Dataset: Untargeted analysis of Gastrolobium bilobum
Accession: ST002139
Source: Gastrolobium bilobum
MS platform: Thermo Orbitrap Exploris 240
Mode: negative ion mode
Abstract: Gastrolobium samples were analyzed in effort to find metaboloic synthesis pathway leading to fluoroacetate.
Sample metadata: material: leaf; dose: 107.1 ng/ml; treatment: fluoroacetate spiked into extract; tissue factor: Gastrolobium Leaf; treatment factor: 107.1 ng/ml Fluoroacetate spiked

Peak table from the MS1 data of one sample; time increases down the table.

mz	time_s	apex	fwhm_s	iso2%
155.8741	13	1.4e5	1	-
332.0219	13	1.2e5	1	-
393.1970	13	1.0e5	1	-
377.0701	13	1.0e5	1	-
235.9966	13	9.8e4	1	-
420.2358	13	9.6e4	1	-
291.1603	13	8.8e4	1	-
157.8720	13	7.8e4	1	-
299.1865	13	4.0e5	1	-
225.0170	13	3.4e5	1	-
158.9250	13	2.0e5	1	-
254.1762	13	2.0e5	2	-
263.1653	13	1.8e5	1	-
134.8946	13	1.5e5	3	-
378.2503	13	1.3e5	1	-
213.1132	13	1.2e5	2	-
314.2060	13	8.9e4	1	-
423.0751	13	5.7e4	1	-
307.1894	13	4.7e4	1	-
488.2434	13	4.5e4	1	-
250.0058	13	5.6e5	1	34
449.3234	13	1.5e5	1	-
231.9374	13	5.9e4	1	-
259.1913	13	4.9e4	1	-
472.2487	13	3.1e5	1	-
211.0612	13	2.8e5	1	-
455.2588	13	1.1e5	1	-
281.1758	13	9.1e4	1	-
409.2528	13	8.3e4	1	-
445.2297	13	6.6e4	1	-
334.1872	13	5.5e4	1	-
219.9500	13	5.1e4	1	-
180.0666	13	4.9e4	1	-
329.2335	13	4.5e5	1	-
308.1213	13	1.5e5	1	-
270.2074	13	1.3e5	1	-
315.0514	13	9.4e4	1	-
182.0095	13	8.8e4	1	-
254.1397	13	6.9e4	1	-
151.0400	13	5.7e4	1	-
371.1166	13	5.3e4	1	-
223.0976	13	5.1e4	1	-
181.0506	13	4.6e4	1	-
199.0975	13	1.6e5	2	-
207.9186	13	9.8e4	4	-
233.9366	13	8.7e4	1	-
197.9631	13	5.9e4	3	-
349.2096	14	2.4e5	1	-
366.1994	14	1.9e5	1	-
115.0149	14	1.9e5	1	-
141.0921	14	1.7e5	1	-
279.1573	14	1.2e5	1	-
201.1496	14	1.1e5	1	-
159.0663	14	9.1e4	1	-
351.2141	14	6.2e4	1	-
285.0072	14	5.9e4	1	-
407.2081	14	5.2e4	1	-
363.1788	14	5.2e4	1	-
363.2139	14	5.1e4	1	-
155.8656	14	5.0e4	3	-
146.9659	14	4.9e5	2	-
261.0074	14	3.2e5	1	-
404.1926	14	2.9e5	1	-
327.2178	14	2.6e5	1	-
274.0934	14	2.2e5	1	-
256.1919	14	1.5e5	1	-
339.1800	14	1.2e5	1	-
239.0924	14	1.1e5	1	-
167.8366	14	9.9e4	2	-
474.2348	14	8.3e4	1	-
455.1900	14	7.7e4	1	-
357.1006	14	7.7e4	1	-
213.8797	14	7.4e4	3	-
319.1513	14	6.0e4	2	-
390.2135	14	5.7e4	1	-
231.1238	14	5.6e4	2	-
362.1715	14	5.1e4	1	-
424.1195	14	4.5e4	1	-
253.0506	14	4.4e5	1	-
256.1555	14	3.6e5	1	-
171.1027	14	2.5e5	1	-
287.2228	14	2.1e5	2	-
265.1414	14	1.8e5	1	-
297.1343	14	1.7e5	1	-
246.9918	14	1.6e5	1	-
306.1194	14	1.3e5	1	-
291.1238	14	1.1e5	1	-
282.1711	14	9.8e4	1	-
306.1559	14	9.3e4	1	-
281.1162	14	7.5e4	1	-
317.1721	14	7.2e4	1	-
183.0662	14	6.7e4	2	-
221.0819	14	5.0e5	1	-
329.1609	14	1.7e5	1	-
376.1978	14	5.1e4	1	-
315.1815	14	1.8e5	1	-
251.1269	14	1.6e5	1	-
403.1611	14	1.0e5	0	-
427.1614	14	9.2e4	1	-
99.0088	14	7.8e4	1	-
212.0564	14	7.7e4	1	-
312.0673	14	6.5e4	1	-
85.0295	14	6.3e4	1	-
292.1403	14	6.1e4	1	-
399.2750	14	6.0e4	1	-
413.2909	14	4.5e4	1	-
336.9990	14	4.3e5	1	-
129.0193	14	3.8e5	1	-
336.9194	14	2.8e5	1	-
167.0019	14	2.8e5	1	-
278.1534	14	2.4e5	1	-
342.1015	14	2.0e5	1	-
338.9162	14	1.8e5	1	-
235.0976	14	1.8e5	1	-
310.1635	14	1.6e5	1	-
327.1808	14	1.2e5	2	-
280.1498	14	1.2e5	1	-
359.0985	14	1.2e5	1	-
388.1065	14	8.3e4	1	-
276.1605	14	8.0e4	1	-
306.1348	14	8.0e4	1	-
231.9920	14	7.2e4	1	-
272.9343	14	7.2e4	1	-
361.0755	14	6.6e4	1	-
263.0407	14	5.0e4	1	-
166.8969	14	1.9e5	1	-
303.1601	14	1.2e5	1	-
169.8340	14	1.2e5	2	-
159.1026	14	1.0e5	1	-
318.2033	14	5.9e4	1	-
345.0829	14	5.2e4	1	-
300.9215	15	4.8e5	1	-
272.1867	15	3.3e5	1	-
253.1082	15	2.3e5	1	-
296.1635	15	2.1e5	1	-
313.1655	15	1.4e5	2	-
237.1109	15	1.4e5	1	-
129.9363	15	9.6e4	1	-
213.0768	15	8.7e4	2	-
153.0193	15	7.8e4	1	-
385.2595	15	6.6e4	1	-
278.1246	15	5.8e4	1	-
262.0682	15	5.0e4	1	-
224.8268	15	4.5e4	3	-
347.1348	15	4.4e5	1	-
291.1562	15	3.9e5	1	-
208.8501	15	3.6e5	1	-
206.8523	15	3.3e5	1	-
255.8222	15	2.6e5	3	-
285.1708	15	2.0e5	1	-
315.0536	15	1.2e5	1	-
318.7376	15	1.1e5	1	-
153.8686	15	8.5e4	3	-
196.0252	15	8.4e4	1	-
259.8161	15	7.7e4	3	-
194.9885	15	5.0e4	3	-
224.8034	15	3.1e5	1	-
226.8012	15	2.6e5	1	-
257.8192	15	2.4e5	3	-
316.7390	15	2.2e5	1	-
199.8050	15	2.2e5	3	-
290.0882	15	1.9e5	1	-
335.1501	15	1.7e5	1	-
117.0418	15	1.4e5	1	-
210.8472	15	1.1e5	1	-
264.1373	15	1.1e5	1	-
371.2438	15	9.2e4	1	-
180.0376	15	6.3e4	1	-
236.8305	15	5.6e4	4	-
412.1559	15	5.7e5	1	-
193.0176	15	5.3e5	1	-
329.2334	15	4.7e5	1	-
197.8079	15	4.6e5	3	-
347.2438	15	4.0e5	1	-
195.8109	15	3.5e5	3	-
273.1708	15	2.5e5	1	-
227.1290	15	1.8e5	2	-
241.1070	15	1.6e5	2	-
345.1921	15	1.5e5	1	-
297.1701	15	1.4e5	1	-
330.0414	15	1.4e5	1	-
314.0464	15	1.2e5	1	-
273.0434	15	1.1e5	1	-
127.1128	15	1.0e5	1	-
381.1918	15	7.8e4	1	-
291.1672	15	7.1e4	1	-
286.0513	15	6.9e4	1	-
258.0959	15	6.7e4	1	-
213.0403	15	6.7e4	1	-
328.0621	15	5.6e4	1	-
335.1832	15	5.1e4	1	-
213.9638	15	2.6e5	1	-
168.9635	15	2.6e5	1	-
457.2059	15	2.4e5	1	-
271.1552	15	1.6e5	1	-
468.0773	15	1.6e5	1	-
443.1377	15	1.6e5	1	-
271.0009	15	1.5e5	1	-
272.9990	15	1.3e5	1	-
357.2285	15	1.3e5	1	-
